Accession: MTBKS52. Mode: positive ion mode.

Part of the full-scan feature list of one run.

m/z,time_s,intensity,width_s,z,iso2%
630.595,994,9.0e1,3,-,-
660.627,994,8.9e1,4,-,-
581.572,994,8.1e1,9,-,-
496.484,994,5.2e1,10,-,-
587.498,994,4.8e1,4,-,-
136.021,994,2.6e1,8,-,-
649.520,994,2.6e1,4,-,-
721.754,994,2.1e1,3,-,-
341.273,994,1.9e1,5,-,-
524.504,994,9.2e1,3,-,-
526.526,994,7.5e1,5,-,-
520.483,994,5.3e1,9,-,-
146.980,994,4.2e1,3,-,-
705.701,994,3.5e1,5,-,-
742.664,994,2.4e1,3,-,-
755.729,994,1.1e1,3,-,-
688.661,995,8.0e1,10,-,-
633.594,995,7.2e1,6,-,-
645.585,995,5.7e1,3,-,-
508.478,995,5.4e1,5,-,-
615.543,995,5.1e1,4,-,-
184.994,995,2.9e1,3,-,-
519.451,995,2.8e1,4,-,-
355.264,995,2.4e1,6,-,-
170.097,995,2.2e1,5,-,-
478.440,995,2.0e1,3,-,-
679.633,995,6.0e1,5,-,-
613.524,995,4.7e1,7,-,-
657.585,995,4.4e1,2,-,-
338.341,995,4.4e1,4,-,-
563.525,996,6.3e1,4,-,-
539.527,996,6.2e1,11,-,-
600.556,996,5.9e1,4,-,-
586.521,996,5.5e1,6,-,-
115.085,996,4.4e1,4,-,-
492.451,996,3.1e1,5,-,-
497.487,996,2.8e1,8,-,-
470.461,996,2.4e1,4,-,-
662.640,996,9.4e1,5,-,-
623.625,996,7.0e1,5,-,-
